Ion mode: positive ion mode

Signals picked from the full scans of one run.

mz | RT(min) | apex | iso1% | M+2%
470.473 | 15.08 | 3.3e1 | - | -
577.555 | 15.08 | 2.7e1 | - | -
516.456 | 15.08 | 2.5e1 | - | -
541.549 | 15.08 | 2.3e1 | - | -
690.685 | 15.08 | 2.2e1 | - | -
694.708 | 15.08 | 1.9e1 | - | -
510.505 | 15.09 | 6.9e1 | - | -
660.635 | 15.09 | 3.4e1 | - | -
117.962 | 15.09 | 2.5e1 | - | -
656.616 | 15.09 | 2.2e1 | - | -
508.265 | 15.09 | 2.0e1 | - | -
167.987 | 15.09 | 1.7e1 | - | -
109.515 | 15.09 | 1.2e1 | - | -
560.378 | 15.09 | 1.1e1 | - | -
510.497 | 15.09 | 7.3e1 | - | -
526.536 | 15.09 | 5.4e1 | - | -
498.502 | 15.09 | 4.8e1 | - | -
565.550 | 15.09 | 3.8e1 | - | -
644.610 | 15.09 | 3.4e1 | - | -
637.635 | 15.09 | 2.6e1 | - | -
519.482 | 15.09 | 1.8e1 | - | -
482.467 | 15.10 | 6.2e1 | - | -
110.018 | 15.10 | 3.8e1 | - | -
492.462 | 15.10 | 3.1e1 | - | -
575.533 | 15.10 | 2.1e1 | - | -
718.708 | 15.10 | 1.5e1 | - | -
247.878 | 15.10 | 1.3e1 | - | -
598.439 | 15.10 | 1.2e1 | - | -
391.335 | 15.10 | 1.1e1 | - | -
223.987 | 15.11 | 7.4e1 | - | -
534.500 | 15.11 | 6.4e1 | - | -
540.554 | 15.11 | 5.6e1 | - | -
554.565 | 15.11 | 4.2e1 | - | -
466.430 | 15.11 | 2.6e1 | - | -
692.692 | 15.11 | 2.1e1 | - | -
631.593 | 15.11 | 1.9e1 | - | -
178.990 | 15.11 | 1.7e1 | - | -
165.992 | 15.12 | 5.0e1 | - | -
603.570 | 15.12 | 1.9e1 | - | -
507.474 | 15.12 | 1.8e1 | - | -
136.022 | 15.12 | 1.2e1 | - | -
568.577 | 15.13 | 5.8e1 | - | -
620.608 | 15.13 | 5.6e1 | - | -
608.602 | 15.13 | 5.1e1 | - | -
638.643 | 15.13 | 4.1e1 | - | -
610.621 | 15.13 | 3.7e1 | - | -
614.565 | 15.13 | 3.5e1 | - | -
581.576 | 15.13 | 3.3e1 | - | -
484.487 | 15.13 | 3.3e1 | - | -
146.980 | 15.13 | 2.7e1 | - | -
513.520 | 15.13 | 2.4e1 | - | -
125.972 | 15.13 | 2.1e1 | - | -
601.562 | 15.13 | 1.7e1 | - | -
494.472 | 15.14 | 5.3e1 | - | -
678.679 | 15.14 | 2.9e1 | - | -
284.910 | 15.14 | 2.9e1 | - | -
570.510 | 15.14 | 2.2e1 | - | -
487.373 | 15.14 | 1.6e1 | - | -
115.966 | 15.15 | 6.0e1 | - | -
608.615 | 15.15 | 5.9e1 | - | -
618.594 | 15.15 | 5.7e1 | - | -
526.528 | 15.15 | 5.4e1 | - | -
662.648 | 15.15 | 3.8e1 | - | -
447.254 | 15.15 | 3.6e1 | - | -
156.989 | 15.15 | 2.3e1 | - | -
542.561 | 15.15 | 2.2e1 | - | -
185.984 | 15.15 | 1.8e1 | - | -
244.882 | 15.15 | 1.6e1 | - | -
172.982 | 15.15 | 1.2e1 | - | -
578.560 | 15.15 | 7.3e1 | - | -
546.498 | 15.15 | 5.9e1 | - | -
565.539 | 15.15 | 3.5e1 | - | -
492.457 | 15.15 | 3.4e1 | - | -
619.606 | 15.15 | 2.8e1 | - | -
559.377 | 15.15 | 2.8e1 | - | -
137.965 | 15.15 | 2.0e1 | - | -
537.516 | 15.16 | 4.4e1 | - | -
515.356 | 15.16 | 3.5e1 | - | -
167.981 | 15.16 | 2.0e1 | - | -
584.513 | 15.16 | 1.8e1 | - | -
698.653 | 15.16 | 1.8e1 | - | -
158.959 | 15.16 | 1.5e1 | - | -
147.957 | 15.16 | 1.3e1 | - | -
476.412 | 15.16 | 1.2e1 | - | -
564.550 | 15.17 | 7.3e1 | - | -
496.489 | 15.17 | 7.0e1 | - | -
548.516 | 15.17 | 6.9e1 | - | -
624.639 | 15.17 | 4.4e1 | - | -
114.017 | 15.17 | 3.0e1 | - | -
527.529 | 15.17 | 3.0e1 | - | -
506.260 | 15.17 | 2.7e1 | - | -
591.559 | 15.18 | 3.5e1 | - | -
541.548 | 15.18 | 2.6e1 | - | -
113.962 | 15.18 | 2.1e1 | - | -
185.990 | 15.18 | 1.5e1 | - | -
113.517 | 15.18 | 1.5e1 | - | -
554.561 | 15.19 | 5.6e1 | - | -
635.625 | 15.19 | 3.5e1 | - | -
674.654 | 15.19 | 3.3e1 | - | -
614.564 | 15.19 | 3.1e1 | - | -
561.530 | 15.19 | 2.5e1 | - | -
504.448 | 15.19 | 2.4e1 | - | -
541.203 | 15.19 | 2.4e1 | - | -
529.249 | 15.19 | 1.8e1 | - | -
286.899 | 15.19 | 1.6e1 | - | -
506.472 | 15.20 | 5.4e1 | - | -
649.628 | 15.20 | 3.0e1 | - | -
533.484 | 15.20 | 2.2e1 | - | -
183.962 | 15.20 | 1.8e1 | - | -
488.411 | 15.20 | 1.5e1 | - | -
154.969 | 15.20 | 1.5e1 | - | -
102.507 | 15.20 | 1.4e1 | - | -
101.964 | 15.20 | 1.3e1 | - | -
186.978 | 15.20 | 6.3e1 | - | -
718.706 | 15.20 | 2.2e1 | - | -
611.602 | 15.20 | 2.2e1 | - | -
313.907 | 15.20 | 2.2e1 | - | -
501.349 | 15.20 | 1.6e1 | - | -
657.589 | 15.20 | 1.5e1 | - | -
687.678 | 15.20 | 1.4e1 | - | -
537.523 | 15.21 | 4.6e1 | - | -
465.265 | 15.21 | 3.1e1 | - | -
672.637 | 15.21 | 2.5e1 | - | -
559.505 | 15.21 | 2.3e1 | - | -
680.693 | 15.21 | 2.0e1 | - | -
493.454 | 15.21 | 1.5e1 | - | -
469.466 | 15.21 | 1.4e1 | - | -
520.485 | 15.22 | 7.0e1 | - | -
243.886 | 15.22 | 6.9e1 | - | -
100.012 | 15.22 | 6.6e1 | - | -
526.532 | 15.22 | 5.7e1 | - | -
662.665 | 15.22 | 3.7e1 | - | -
470.463 | 15.22 | 2.9e1 | - | -
547.504 | 15.22 | 2.5e1 | - | -
224.997 | 15.22 | 2.1e1 | - | -
629.569 | 15.22 | 1.4e1 | - | -
125.976 | 15.22 | 1.2e1 | - | -
622.623 | 15.23 | 5.9e1 | - | -
664.665 | 15.23 | 3.4e1 | - | -
569.574 | 15.23 | 3.0e1 | - | -
186.982 | 15.24 | 6.4e1 | - | -
496.478 | 15.24 | 6.0e1 | - | -
628.582 | 15.24 | 3.7e1 | - | -
509.489 | 15.24 | 3.3e1 | - | -
676.663 | 15.24 | 3.3e1 | - | -
113.966 | 15.24 | 2.3e1 | - | -
617.572 | 15.24 | 2.0e1 | - | -
338.343 | 15.24 | 1.6e1 | - | -
624.639 | 15.25 | 5.4e1 | - | -
512.521 | 15.25 | 5.2e1 | - | -
539.544 | 15.25 | 4.1e1 | - | -
555.562 | 15.25 | 2.8e1 | - | -
114.013 | 15.25 | 2.7e1 | - | -
137.963 | 15.25 | 2.2e1 | - | -
313.903 | 15.25 | 2.1e1 | - | -
726.697 | 15.25 | 1.4e1 | - | -
604.579 | 15.25 | 6.2e1 | - | -
575.535 | 15.25 | 3.3e1 | - | -
609.610 | 15.25 | 2.8e1 | - | -
453.786 | 15.25 | 2.3e1 | - | -
178.991 | 15.25 | 1.6e1 | - | -
138.977 | 15.26 | 4.5e1 | - | -
646.636 | 15.26 | 4.3e1 | - | -
484.493 | 15.26 | 3.8e1 | - | -
589.546 | 15.26 | 3.0e1 | - | -
500.509 | 15.26 | 2.4e1 | - | -
158.967 | 15.26 | 1.9e1 | - | -
167.987 | 15.26 | 1.8e1 | - | -
689.674 | 15.26 | 1.6e1 | - | -
113.513 | 15.26 | 1.2e1 | - | -
543.571 | 15.26 | 1.1e1 | - | -
540.541 | 15.27 | 7.3e1 | - | -
526.527 | 15.27 | 7.2e1 | - | -
636.629 | 15.27 | 5.5e1 | - | -
579.561 | 15.27 | 4.7e1 | - | -
369.295 | 15.27 | 4.4e1 | - | -
484.480 | 15.27 | 4.2e1 | - | -
678.689 | 15.27 | 3.5e1 | - | -
499.508 | 15.27 | 2.6e1 | - | -
714.690 | 15.27 | 2.5e1 | - | -
507.464 | 15.27 | 2.2e1 | - | -
117.961 | 15.27 | 2.1e1 | - | -
716.681 | 15.27 | 2.0e1 | - | -
673.648 | 15.27 | 1.9e1 | - | -
514.539 | 15.27 | 1.9e1 | - | -
618.594 | 15.28 | 6.1e1 | - | -
506.480 | 15.28 | 5.3e1 | - | -
101.508 | 15.28 | 4.6e1 | - | -
675.658 | 15.28 | 2.0e1 | - | -
593.579 | 15.29 | 3.9e1 | - | -
549.521 | 15.29 | 3.8e1 | - | -
529.255 | 15.29 | 2.2e1 | - | -
183.967 | 15.29 | 2.1e1 | - | -
718.704 | 15.29 | 1.9e1 | - | -
341.258 | 15.29 | 1.3e1 | - | -
301.139 | 15.29 | 1.3e1 | - | -
440.432 | 15.29 | 1.3e1 | - | -
715.684 | 15.29 | 1.2e1 | - | -
494.468 | 15.30 | 5.6e1 | - | -
518.466 | 15.30 | 4.6e1 | - | -
650.661 | 15.30 | 4.2e1 | - | -
621.611 | 15.30 | 3.6e1 | - | -
146.982 | 15.30 | 3.5e1 | - | -
470.470 | 15.30 | 3.0e1 | - | -
690.683 | 15.30 | 3.0e1 | - | -
649.643 | 15.30 | 2.9e1 | - | -
521.479 | 15.30 | 2.7e1 | - | -
100.961 | 15.30 | 2.5e1 | - | -
705.703 | 15.30 | 1.8e1 | - | -
646.624 | 15.31 | 6.1e1 | - | -
607.601 | 15.31 | 4.1e1 | - | -
658.612 | 15.31 | 3.8e1 | - | -
544.476 | 15.31 | 3.3e1 | - | -
601.558 | 15.31 | 2.4e1 | - | -
493.456 | 15.31 | 1.5e1 | - | -
125.971 | 15.31 | 1.3e1 | - | -
223.990 | 15.31 | 6.8e1 | - | -
546.505 | 15.31 | 6.8e1 | - | -
506.473 | 15.31 | 5.2e1 | - | -
471.330 | 15.31 | 4.9e1 | - | -
660.640 | 15.31 | 4.3e1 | 49 | -
716.705 | 15.31 | 2.3e1 | - | -
101.967 | 15.31 | 1.9e1 | - | -
700.679 | 15.31 | 1.9e1 | - | -
137.968 | 15.31 | 1.7e1 | - | -
561.133 | 15.31 | 1.4e1 | - | -
748.754 | 15.31 | 1.3e1 | - | -
167.984 | 15.31 | 1.3e1 | - | -
427.303 | 15.32 | 5.8e1 | - | -
631.592 | 15.32 | 3.3e1 | - | -
497.496 | 15.32 | 2.7e1 | - | -
698.653 | 15.32 | 2.3e1 | - | -
499.517 | 15.32 | 2.2e1 | - | -
338.341 | 15.32 | 1.7e1 | - | -
136.024 | 15.32 | 1.4e1 | - | -
115.963 | 15.33 | 4.8e1 | - | -
638.652 | 15.33 | 4.1e1 | - | -
559.132 | 15.33 | 3.6e1 | - | -
628.570 | 15.33 | 3.4e1 | - | -
677.671 | 15.33 | 2.3e1 | - | -
533.493 | 15.33 | 2.3e1 | - | -
641.577 | 15.33 | 1.9e1 | - | -
627.552 | 15.33 | 1.5e1 | - | -
472.475 | 15.33 | 1.4e1 | - | -
632.609 | 15.34 | 5.4e1 | - | -
617.584 | 15.34 | 2.6e1 | - | -
542.552 | 15.34 | 2.5e1 | - | -
654.583 | 15.34 | 2.0e1 | - | -
103.957 | 15.34 | 1.9e1 | - | -
512.512 | 15.35 | 6.4e1 | - | -
558.500 | 15.35 | 4.5e1 | - | -
625.637 | 15.35 | 2.4e1 | - | -
530.474 | 15.35 | 2.3e1 | - | -
545.480 | 15.35 | 1.8e1 | - | -
658.629 | 15.36 | 3.4e1 | - | -
710.690 | 15.36 | 2.0e1 | - | -
728.695 | 15.36 | 1.7e1 | - | -
111.276 | 15.36 | 1.5e1 | - | -
185.992 | 15.36 | 1.4e1 | - | -
568.585 | 15.36 | 5.7e1 | - | -
616.576 | 15.36 | 5.2e1 | - | -
563.526 | 15.36 | 4.6e1 | - | -
480.455 | 15.36 | 4.2e1 | - | -
101.010 | 15.36 | 3.9e1 | - | -
541.548 | 15.36 | 3.4e1 | - | -
492.458 | 15.36 | 3.3e1 | - | -
509.493 | 15.36 | 2.9e1 | - | -
670.628 | 15.36 | 2.7e1 | - | -
183.965 | 15.36 | 2.2e1 | - | -
507.264 | 15.37 | 7.4e1 | 36 | -
579.561 | 15.37 | 5.2e1 | - | -
521.488 | 15.37 | 3.8e1 | - | -
101.508 | 15.37 | 3.4e1 | - | -
623.622 | 15.37 | 3.4e1 | - | -
702.684 | 15.37 | 3.0e1 | - | -
547.505 | 15.37 | 3.0e1 | - | -
679.683 | 15.37 | 2.8e1 | - | -
569.571 | 15.37 | 2.6e1 | - | -
284.910 | 15.37 | 2.1e1 | - | -
553.550 | 15.38 | 5.0e1 | - | -
637.654 | 15.38 | 2.8e1 | - | -
490.451 | 15.38 | 2.3e1 | - | -
726.696 | 15.38 | 1.7e1 | - | -
311.250 | 15.38 | 1.4e1 | - | -
630.597 | 15.39 | 5.6e1 | - | -
142.990 | 15.39 | 4.5e1 | - | -
508.282 | 15.39 | 2.2e1 | - | -
539.202 | 15.39 | 1.6e1 | - | -
100.955 | 15.39 | 1.6e1 | - | -
428.301 | 15.39 | 1.5e1 | - | -
715.696 | 15.39 | 1.2e1 | - | -
496.479 | 15.40 | 6.4e1 | - | -
243.889 | 15.40 | 5.2e1 | - | -
572.519 | 15.40 | 4.7e1 | - | -
484.482 | 15.40 | 3.8e1 | - | -
706.732 | 15.40 | 2.5e1 | - | -
601.549 | 15.40 | 2.3e1 | - | -
499.499 | 15.40 | 2.3e1 | - | -
207.019 | 15.40 | 1.5e1 | - | -
102.507 | 15.40 | 1.2e1 | - | -
498.509 | 15.41 | 6.0e1 | - | -
579.571 | 15.41 | 4.3e1 | - | -
663.650 | 15.41 | 2.7e1 | - | -
465.263 | 15.41 | 2.1e1 | - | -
643.607 | 15.41 | 2.0e1 | - | -
541.215 | 15.41 | 1.6e1 | - | -
186.979 | 15.42 | 6.4e1 | - | -
622.629 | 15.42 | 6.1e1 | - | -
537.521 | 15.42 | 5.4e1 | - | -
539.543 | 15.42 | 5.1e1 | - | -
506.475 | 15.42 | 5.0e1 | - | -
619.603 | 15.42 | 4.1e1 | - | -
672.641 | 15.42 | 4.1e1 | - | -
313.272 | 15.42 | 3.7e1 | - | -
675.671 | 15.42 | 2.1e1 | - | -
687.678 | 15.42 | 2.0e1 | - | -
653.660 | 15.42 | 1.6e1 | - | -
632.618 | 15.42 | 6.7e1 | - | -
511.511 | 15.42 | 3.8e1 | - | -
478.445 | 15.42 | 2.7e1 | - | -
570.476 | 15.42 | 2.3e1 | - | -
453.792 | 15.42 | 2.2e1 | - | -
523.504 | 15.43 | 4.3e1 | - | -
661.641 | 15.43 | 2.7e1 | - | -
325.276 | 15.43 | 2.4e1 | - | -
531.479 | 15.43 | 1.8e1 | - | -
113.514 | 15.43 | 1.4e1 | - | -
596.605 | 15.44 | 7.1e1 | - | -
593.586 | 15.44 | 5.9e1 | - | -
664.652 | 15.44 | 5.3e1 | - | -
567.564 | 15.44 | 4.9e1 | - | -
243.884 | 15.44 | 4.9e1 | - | -
561.519 | 15.44 | 3.5e1 | - | -
651.648 | 15.44 | 3.3e1 | - | -
529.252 | 15.44 | 3.0e1 | - | -
413.272 | 15.44 | 2.9e1 | - | -
103.959 | 15.44 | 2.3e1 | - | -
516.451 | 15.44 | 1.9e1 | - | -
468.453 | 15.45 | 4.4e1 | - | -
583.600 | 15.45 | 3.5e1 | - | -
646.632 | 15.46 | 6.3e1 | - | -
506.466 | 15.46 | 6.1e1 | - | -
558.514 | 15.46 | 3.6e1 | - | -
684.643 | 15.46 | 2.9e1 | - | -
665.678 | 15.46 | 2.8e1 | - | -
716.691 | 15.46 | 2.8e1 | - | -
706.719 | 15.46 | 2.8e1 | - | -
681.693 | 15.46 | 2.3e1 | - | -
546.500 | 15.47 | 7.1e1 | - | -
186.981 | 15.47 | 6.7e1 | - | -
650.648 | 15.47 | 6.3e1 | - | -
619.587 | 15.47 | 3.5e1 | - | -
670.617 | 15.47 | 3.0e1 | - | -
611.626 | 15.47 | 3.0e1 | - | -
485.490 | 15.47 | 2.0e1 | - | -
657.622 | 15.47 | 1.8e1 | - | -
582.595 | 15.47 | 6.9e1 | - | -
532.483 | 15.47 | 5.7e1 | - | -
243.889 | 15.47 | 4.5e1 | - | -
635.630 | 15.47 | 4.4e1 | - | -
676.661 | 15.47 | 4.2e1 | - | -
656.609 | 15.47 | 3.7e1 | - | -
617.566 | 15.47 | 3.0e1 | - | -
470.468 | 15.47 | 2.7e1 | - | -
651.662 | 15.47 | 2.7e1 | - | -
527.228 | 15.47 | 2.5e1 | - | -
369.298 | 15.47 | 2.1e1 | - | -
657.604 | 15.47 | 2.0e1 | - | -
472.466 | 15.47 | 1.4e1 | - | -
539.190 | 15.47 | 1.3e1 | - | -
301.140 | 15.47 | 1.2e1 | - | -
551.530 | 15.48 | 6.8e1 | - | -
577.548 | 15.48 | 6.2e1 | - | -
383.275 | 15.48 | 4.8e1 | - | -
541.545 | 15.48 | 4.3e1 | - | -
702.686 | 15.48 | 3.1e1 | - | -
509.481 | 15.48 | 2.8e1 | - | -
490.431 | 15.48 | 2.0e1 | - | -
183.962 | 15.48 | 1.2e1 | - | -
628.571 | 15.49 | 4.6e1 | - | -
556.564 | 15.49 | 4.2e1 | - | -
659.624 | 15.49 | 2.6e1 | - | -
103.954 | 15.49 | 2.2e1 | - | -
158.964 | 15.49 | 2.0e1 | - | -
105.954 | 15.49 | 1.2e1 | - | -
563.532 | 15.50 | 5.7e1 | - | -
494.464 | 15.50 | 5.2e1 | - | -
492.458 | 15.50 | 4.3e1 | - | -
671.629 | 15.50 | 2.2e1 | - | -
438.402 | 15.50 | 1.3e1 | - | -
648.643 | 15.51 | 6.5e1 | - | -
676.668 | 15.51 | 5.5e1 | - | -
518.471 | 15.51 | 3.7e1 | - | -
504.449 | 15.51 | 2.6e1 | - | -
533.479 | 15.51 | 2.4e1 | - | -
698.651 | 15.51 | 2.2e1 | - | -
483.479 | 15.51 | 1.9e1 | - | -
589.555 | 15.52 | 4.5e1 | - | -
569.574 | 15.52 | 4.3e1 | - | -
555.557 | 15.52 | 4.1e1 | - | -
